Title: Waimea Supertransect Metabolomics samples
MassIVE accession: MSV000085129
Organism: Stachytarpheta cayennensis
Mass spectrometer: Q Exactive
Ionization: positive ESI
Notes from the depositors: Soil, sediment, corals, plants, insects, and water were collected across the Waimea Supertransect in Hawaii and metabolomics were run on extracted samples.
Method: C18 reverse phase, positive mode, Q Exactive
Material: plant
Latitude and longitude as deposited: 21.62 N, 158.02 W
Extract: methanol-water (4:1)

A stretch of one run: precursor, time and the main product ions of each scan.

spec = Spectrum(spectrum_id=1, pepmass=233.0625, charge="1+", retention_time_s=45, mz=[233.063,186.968,197.006,215.017,204.978,168.957,164.996,214.978,208.996,121.016,119.019,190.986,100.991,146.997,98.976,148.977,201.055,209.983], h=[100,31,17,16,8,8,5,4,4,4,3,3,2,2,2,2,2,2])

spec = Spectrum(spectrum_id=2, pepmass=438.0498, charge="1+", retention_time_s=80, mz=[220.003,319.982,290.045,90.948,194.024,203.000,219.968,246.990,245.981,321.998,173.997,247.997,275.993,221.010,228.044,204.008,259.997,130.979], h=[100,69,41,38,35,29,27,27,22,22,21,21,20,18,18,18,18,18])

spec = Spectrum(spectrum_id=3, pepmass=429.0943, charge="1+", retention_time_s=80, mz=[237.034,161.018,191.029,147.039,229.101,175.034,120.987,118.972,237.001,217.047,291.102,257.096], h=[100,46,10,9,8,8,5,5,4,3,2,2])

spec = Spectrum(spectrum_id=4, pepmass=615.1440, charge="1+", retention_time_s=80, mz=[249.028,307.033,423.082,208.997,150.991,132.981,147.033,190.986,267.038,231.017,129.022,205.038,347.065,325.044,114.970,365.077,289.059,306.998], h=[100,65,43,41,36,25,22,21,17,16,13,13,13,11,8,8,7,6])

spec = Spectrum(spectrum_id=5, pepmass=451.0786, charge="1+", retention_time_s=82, mz=[259.016,197.016,161.018,237.034,269.093,215.052,277.059,120.987,201.011,154.969,187.032,259.046,341.079,203.027,217.038,277.029,163.034,183.000], h=[100,31,19,12,10,10,7,7,7,6,6,5,3,3,3,3,3,3])

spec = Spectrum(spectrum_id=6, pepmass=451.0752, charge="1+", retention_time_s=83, mz=[259.016,197.016,161.018,277.058,237.034,259.049,215.053,269.095,120.988,154.970,201.012,187.032,241.039,258.988,98.976,341.081,217.040,197.048], h=[100,34,21,14,12,11,11,8,7,6,6,6,4,3,3,3,3,3])

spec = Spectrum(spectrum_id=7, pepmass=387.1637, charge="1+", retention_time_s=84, mz=[387.162,203.052,313.126,207.065,193.050,147.044,179.070,189.054,85.029,165.055,207.098,175.038,119.049,191.069,194.201], h=[100,22,13,8,5,5,2,2,2,2,1,1,1,1,1])

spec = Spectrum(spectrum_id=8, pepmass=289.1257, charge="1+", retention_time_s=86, mz=[289.125,90.977,237.908,220.934,155.001,265.903,84.960,219.897,220.905,220.913,143.882,149.956,181.919], h=[100,24,13,11,4,4,3,2,2,1,1,1,1])

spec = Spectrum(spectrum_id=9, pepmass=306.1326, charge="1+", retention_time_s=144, mz=[306.133,247.058,220.097,265.068,87.045,188.071,215.032,275.115,276.088,229.047,291.108,265.040,265.094,205.073,189.079,278.075,160.076,274.109], h=[100,43,41,30,19,10,6,4,3,3,3,3,2,2,2,2,2,1])

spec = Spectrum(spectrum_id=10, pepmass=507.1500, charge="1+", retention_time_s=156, mz=[281.033,461.096,247.058,267.017,219.017,283.012,263.022,425.075,393.049,237.028,443.086,249.007,265.068,323.044,305.033,241.001,299.044,411.060], h=[100,91,66,60,46,44,41,38,37,30,29,29,25,25,24,23,23,17])

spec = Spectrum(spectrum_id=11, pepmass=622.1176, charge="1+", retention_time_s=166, mz=[209.081,410.029,275.992,307.997,277.000,396.035,263.971,191.070,177.055,378.024,195.065,622.118,322.014,235.976,233.982,503.086,311.993,185.961], h=[100,51,44,37,37,18,17,17,17,13,12,10,9,8,7,7,6,6])

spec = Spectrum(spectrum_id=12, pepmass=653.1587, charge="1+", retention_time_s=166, mz=[279.038,261.028,607.154,321.049,219.018,469.102,385.080,158.996,363.059,487.113,185.012,237.028,511.113,177.007,571.132,345.049,201.006,245.033], h=[100,89,76,67,49,36,30,30,24,21,21,21,12,11,9,9,9,9])

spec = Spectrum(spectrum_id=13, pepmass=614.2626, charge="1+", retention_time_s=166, mz=[209.081,177.055,195.065,85.029,145.049,149.060,191.070,227.091,127.039,210.084,371.166,97.029], h=[100,15,12,9,6,6,5,5,4,3,2,2])

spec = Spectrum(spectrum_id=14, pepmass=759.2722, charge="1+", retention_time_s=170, mz=[191.070,209.081,177.054,195.065,159.044,149.060,131.049,339.107,353.123,103.054], h=[100,54,44,20,18,15,2,2,2,2])

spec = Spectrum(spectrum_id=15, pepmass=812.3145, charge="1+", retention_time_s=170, mz=[209.081,177.054,191.070,195.065,149.060,227.091], h=[100,23,13,13,7,3])

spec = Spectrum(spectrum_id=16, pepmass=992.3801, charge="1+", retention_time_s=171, mz=[209.081,177.054,191.070,195.065,149.060,227.091], h=[100,18,14,11,5,4])

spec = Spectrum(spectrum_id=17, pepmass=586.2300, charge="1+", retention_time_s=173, mz=[209.081,177.054,195.065,191.070,149.060,85.029,227.091], h=[100,24,15,10,8,3,2])

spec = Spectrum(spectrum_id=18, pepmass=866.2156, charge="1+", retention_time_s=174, mz=[209.081,410.029,307.997,263.971,520.087,191.070,322.013,340.024,177.054,294.002,442.055,298.014,235.977,459.149,275.992,195.065,312.028,304.001], h=[100,92,77,33,30,23,21,21,19,16,14,14,13,12,12,12,12,11])

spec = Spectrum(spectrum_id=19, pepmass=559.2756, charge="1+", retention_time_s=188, mz=[559.271,397.126,513.086,289.052,361.087,293.172,217.047,147.044,305.029,497.142,268.995,397.219,379.212,467.085,177.052,185.041,386.231,221.842], h=[100,30,20,12,10,6,5,5,4,4,3,3,3,3,3,2,2,2])

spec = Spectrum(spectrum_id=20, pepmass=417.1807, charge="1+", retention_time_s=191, mz=[167.070,251.095,371.138,158.996,98.976,181.050,269.106,173.060,387.144,177.007,233.081,116.986,219.017,237.028,311.115,205.086,209.081,145.065], h=[100,39,33,23,22,21,21,20,14,11,9,9,9,6,5,5,5,4])

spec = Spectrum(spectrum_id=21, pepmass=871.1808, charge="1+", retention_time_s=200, mz=[293.042,469.073,375.054,199.021,645.098,535.110,231.063,181.011,271.061,119.010,357.042,526.184,421.511,599.307,466.909,106.982,199.776,162.158], h=[100,82,16,14,12,6,6,5,4,4,3,3,3,3,2,2,2,2])

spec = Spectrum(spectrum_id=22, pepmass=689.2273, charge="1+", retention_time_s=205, mz=[451.143,689.226,450.135,387.181,449.125,265.108,385.167,625.175,327.160,297.098,395.120,391.121,386.175], h=[100,75,49,14,8,7,5,5,4,4,3,3,2])

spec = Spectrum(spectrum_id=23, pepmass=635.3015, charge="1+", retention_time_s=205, mz=[635.294,425.250,441.246,423.235,459.126,617.276,409.183,235.042,599.270,131.054,189.857,196.230,143.996,163.076], h=[100,50,33,28,5,4,4,4,3,2,2,2,2,2])

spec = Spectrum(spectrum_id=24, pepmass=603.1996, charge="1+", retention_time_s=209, mz=[603.200,425.250,361.089,423.235,379.100,441.153,440.143,185.042,441.246,217.047,195.065,365.106,203.053,309.094,260.100,259.096,363.090,319.076], h=[100,23,10,9,7,5,4,4,3,2,2,2,2,1,1,1,1,1])

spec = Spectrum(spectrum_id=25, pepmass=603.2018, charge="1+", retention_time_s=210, mz=[603.200,425.250,423.235,361.090,395.202,441.152,441.242,379.100,185.042,440.143,217.047,365.106,203.053,332.066,195.065,259.097,260.100,333.069], h=[100,30,10,8,7,6,4,4,3,3,3,3,3,2,2,2,2,2])

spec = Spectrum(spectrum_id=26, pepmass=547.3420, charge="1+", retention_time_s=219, mz=[371.131,547.344,327.141,367.281,285.131], h=[100,64,34,6,4])

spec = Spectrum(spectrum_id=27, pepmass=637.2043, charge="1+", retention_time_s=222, mz=[429.136,637.209,217.047,177.164,249.073,231.064], h=[100,15,11,6,4,2])

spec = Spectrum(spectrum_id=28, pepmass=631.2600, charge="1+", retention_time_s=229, mz=[631.260,455.225,437.210,261.182,439.230,419.203,423.235,235.042,421.220,405.224,407.240,199.021,233.027,403.209,155.031,217.032,453.245,243.172], h=[100,38,22,14,13,11,11,11,9,7,7,7,6,5,5,5,5,5])

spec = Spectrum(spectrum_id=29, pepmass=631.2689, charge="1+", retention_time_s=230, mz=[455.225,437.264,423.235,261.182,435.235,421.219,437.212,439.230,453.245,405.225,419.203,235.042,403.210,407.239,199.021,581.256,233.027,201.037], h=[100,58,56,44,42,38,36,36,35,35,32,31,24,20,18,18,16,16])

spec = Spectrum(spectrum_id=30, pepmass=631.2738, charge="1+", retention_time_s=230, mz=[631.267,455.225,437.202,261.182,421.219,423.235,439.230,419.203,405.225,235.042,437.255,435.235,453.246,407.241,403.208,233.027,613.262,199.021], h=[100,35,18,12,11,11,11,9,8,8,8,7,7,5,5,5,5,5])

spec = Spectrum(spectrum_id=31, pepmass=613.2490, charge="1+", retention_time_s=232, mz=[407.240,437.214,261.182,419.204,405.225,435.235,243.172,217.032,155.031,231.047,421.220,229.032,433.220,393.224,245.188,423.236,199.021,215.016], h=[100,93,67,49,38,36,25,23,22,18,17,16,15,14,11,11,9,7])

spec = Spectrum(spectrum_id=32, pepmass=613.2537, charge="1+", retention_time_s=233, mz=[613.246,437.214,261.182,419.204,407.240,217.032,243.172,155.031,421.219,405.225,393.224,245.188,435.235,199.021,215.016,595.234,423.234,123.005], h=[100,63,46,30,20,15,15,14,14,12,9,8,8,6,5,5,4,3])

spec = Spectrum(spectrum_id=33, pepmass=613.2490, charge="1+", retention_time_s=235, mz=[613.248,437.213,261.182,419.203,407.240,435.235,421.219,217.031,155.031,405.225,243.172,393.225,215.016,245.187,199.021,433.221,203.053,423.235], h=[100,52,36,27,23,15,12,12,11,10,10,5,5,5,5,4,4,3])

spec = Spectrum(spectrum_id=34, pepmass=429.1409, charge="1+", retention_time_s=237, mz=[397.128,429.137,367.117,217.047,327.122,259.097,189.054,383.112,365.102,369.133,249.072,337.107,207.065,415.138,339.123,347.091,319.096,227.070], h=[100,89,19,14,13,10,9,7,5,5,5,4,4,4,4,3,3,3])

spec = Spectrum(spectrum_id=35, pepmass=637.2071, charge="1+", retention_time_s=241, mz=[429.136,637.209,217.047,249.073,231.063], h=[100,14,11,4,3])

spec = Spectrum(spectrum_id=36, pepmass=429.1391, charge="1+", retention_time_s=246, mz=[429.137,217.047,191.070,249.073,189.054,190.062,159.044,397.129,365.102,207.065,267.083,221.080,205.086,203.053,231.062,175.039,337.106,379.118], h=[100,15,14,6,5,4,4,4,4,3,2,2,2,2,2,1,1,1])

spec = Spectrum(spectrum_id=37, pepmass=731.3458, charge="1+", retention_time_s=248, mz=[731.345,641.314,569.294,413.176,469.206,271.061,713.331,147.044,457.207,85.029,250.222,137.059,96.965,109.102,121.101,97.029], h=[100,50,13,7,6,3,3,3,2,2,2,2,2,1,1,1])

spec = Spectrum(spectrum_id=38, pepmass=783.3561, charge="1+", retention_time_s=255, mz=[229.047,455.131,437.120,405.095,351.214,231.062,373.068,423.104,198.029,197.022,377.100,199.037,345.074,230.055,381.134,247.058,303.063,409.128], h=[100,93,91,43,27,24,23,20,17,16,14,10,6,6,5,5,4,4])

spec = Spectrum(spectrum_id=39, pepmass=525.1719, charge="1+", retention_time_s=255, mz=[525.172,217.047,361.089,439.199,259.058,219.017,173.057,481.206,158.996,421.185,319.158,277.147,237.028,98.976,321.173,177.007,507.222,345.093], h=[100,16,13,10,5,5,4,4,4,3,3,3,3,3,2,2,2,2])

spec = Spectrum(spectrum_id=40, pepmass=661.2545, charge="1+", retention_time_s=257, mz=[619.240,661.250,559.219,472.174,587.214,618.235,431.172,457.146,590.235,611.155,531.222,629.155,556.199,500.170], h=[100,62,43,13,9,7,6,5,5,4,4,3,3,3])

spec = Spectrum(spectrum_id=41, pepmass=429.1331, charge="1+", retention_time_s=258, mz=[429.136,217.047,191.070,190.063,159.044,249.073,365.103,189.055,175.039,267.086,397.129,231.064,295.097,203.053,207.065,337.106,347.091,291.066], h=[100,17,17,8,7,5,3,3,2,2,2,2,2,2,2,2,1,1])

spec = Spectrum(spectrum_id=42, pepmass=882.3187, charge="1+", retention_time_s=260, mz=[397.128,191.070,415.138,365.101,189.055,159.044,190.063,207.065], h=[100,81,67,20,16,6,3,3])

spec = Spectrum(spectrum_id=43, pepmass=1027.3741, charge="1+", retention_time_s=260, mz=[229.047,437.121,455.131,595.233,405.095,373.069,423.108,525.320,198.028,197.022,231.064,377.102,797.724,163.162,229.068,184.884], h=[100,78,63,31,29,18,14,10,10,8,8,7,6,6,5,5])

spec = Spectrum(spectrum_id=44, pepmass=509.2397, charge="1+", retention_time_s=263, mz=[509.241,347.146,301.070,465.244,491.225,431.112,447.236,289.053,333.204,287.038,286.047,313.070,233.078,423.235,191.071,261.184,403.121,95.086], h=[100,77,65,40,31,23,22,17,15,13,12,11,8,8,7,6,5,5])

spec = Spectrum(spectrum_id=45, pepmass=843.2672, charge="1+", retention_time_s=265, mz=[429.137,229.047,437.120,405.095,231.062,373.068,197.021,217.048,199.037,377.099,198.029,619.198,825.255,437.181,249.073,843.263], h=[100,57,45,19,13,13,11,8,6,4,3,3,3,2,2,2])

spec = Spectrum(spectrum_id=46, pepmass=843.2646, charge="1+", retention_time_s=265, mz=[429.136,229.047,437.120,405.094,231.063,373.068,197.021,217.046,377.100,198.029,199.037,619.195,249.075,409.125,229.024,825.254,843.263,271.062], h=[100,59,50,21,14,13,10,7,5,5,4,3,3,3,3,2,2,2])

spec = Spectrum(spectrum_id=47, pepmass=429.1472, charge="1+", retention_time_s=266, mz=[191.070,217.047,190.062,397.129,365.102,189.054,159.044,249.073,207.065,305.079,175.039,221.081,347.091,203.052,333.077,337.106,379.116,161.059], h=[100,54,35,29,28,23,22,17,10,9,8,8,7,7,6,6,6,6])

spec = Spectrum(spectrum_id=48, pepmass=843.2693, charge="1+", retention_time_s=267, mz=[429.137,229.047,437.122,405.095,197.021,231.063,373.068,217.048,199.037,198.030,321.935,394.666,155.046,145.937], h=[100,51,44,15,14,10,9,8,5,5,4,4,4,4])

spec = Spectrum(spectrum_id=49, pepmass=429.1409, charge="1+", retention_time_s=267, mz=[429.137,191.070,217.047,397.129,190.062,159.044,365.102,189.054,249.073,175.039,207.064,267.084,221.081,161.060,231.063,203.052,337.107,205.049], h=[100,44,16,12,9,9,8,7,6,4,3,3,3,2,2,2,2,2])

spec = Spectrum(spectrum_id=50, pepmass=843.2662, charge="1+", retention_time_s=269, mz=[429.136,229.047,437.121,405.094,197.021,217.047,231.063,198.028,373.067,199.036,249.072,411.128,301.071,377.099,610.514,621.816,688.680,192.982], h=[100,72,60,17,11,8,7,6,6,5,4,4,4,4,3,3,3,3])

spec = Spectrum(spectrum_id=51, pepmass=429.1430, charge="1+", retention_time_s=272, mz=[191.070,217.047,190.062,189.055,159.044,397.127,365.101,249.072,221.080,347.091,207.065,231.064,175.039,267.084,337.107,263.070,277.086,379.118], h=[100,42,34,24,22,21,20,15,10,8,8,7,7,7,6,4,4,4])

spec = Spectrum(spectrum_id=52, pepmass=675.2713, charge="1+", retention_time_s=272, mz=[497.182,204.065,644.249,643.251,657.245,555.181,660.236,557.197,325.114,367.023,245.076,601.687,229.047,124.848,92.916,337.091], h=[100,97,86,73,55,44,40,23,22,20,17,17,16,15,15,15])

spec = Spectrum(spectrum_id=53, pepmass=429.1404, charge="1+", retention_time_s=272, mz=[429.136,191.070,217.047,190.062,159.044,189.054,365.101,397.128,249.072,221.080,175.039,337.106,207.065,347.091,203.052,231.062,379.118,319.096], h=[100,33,16,14,9,9,8,7,5,5,3,3,3,2,2,2,2,2])

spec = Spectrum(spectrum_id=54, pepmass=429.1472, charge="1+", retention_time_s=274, mz=[191.070,190.062,159.044,217.047,365.101,189.054,397.129,249.073,221.080,175.039,161.060,207.066,347.092,267.084,333.076,337.107,319.098,131.049], h=[100,44,29,24,23,22,21,12,12,12,8,8,7,6,6,5,5,4])

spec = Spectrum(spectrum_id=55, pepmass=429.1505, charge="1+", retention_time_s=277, mz=[191.070,190.062,221.081,189.054,365.101,159.044,217.047,397.129,175.039,347.091,161.060,337.107,207.065,379.119,193.085,305.080,249.071,319.095], h=[100,72,55,36,32,29,25,22,15,14,14,12,11,8,8,8,8,7])

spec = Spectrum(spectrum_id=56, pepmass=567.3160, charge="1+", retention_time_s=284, mz=[567.318,283.151,549.265,339.177,259.098,251.126,469.203,307.152,286.781,223.161,477.240,378.348,471.233,300.349,354.872,85.029,123.997], h=[100,20,13,10,7,4,3,3,2,2,2,2,2,2,2,2,2])

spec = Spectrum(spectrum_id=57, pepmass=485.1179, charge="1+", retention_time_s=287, mz=[245.021,453.095,421.068,231.096,405.149,161.019,311.054,247.037,343.149,389.043,467.113,245.113,214.002,435.083,236.907,187.150,186.144], h=[100,72,56,44,28,18,15,14,14,13,13,8,6,6,6,6,5])

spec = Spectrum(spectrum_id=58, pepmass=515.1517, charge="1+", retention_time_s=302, mz=[245.078,483.120,451.101,197.021,216.039,191.070,498.151,451.148,217.085,177.056,217.049,189.054,345.096,213.053,229.048,159.044,249.075,284.065], h=[100,99,69,32,25,24,23,22,19,18,16,14,13,10,9,9,8,8])

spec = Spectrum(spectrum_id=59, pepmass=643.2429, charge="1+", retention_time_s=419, mz=[583.218,643.246,555.224,496.171,441.192,468.178,467.169,469.186,615.243,481.145,439.142,495.169,584.221,611.211,527.232,454.165,514.227,587.249], h=[100,82,36,20,17,10,9,8,7,5,4,3,3,2,2,2,2,2])

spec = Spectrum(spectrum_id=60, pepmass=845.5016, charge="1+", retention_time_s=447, mz=[759.428,845.499,535.288,465.208,827.484,747.430,93.070,91.952,533.268,648.869,424.393,95.086,689.350,243.084,348.873,226.035,247.132,132.157], h=[100,26,25,22,9,4,3,3,3,3,3,3,3,3,2,2,2,2])
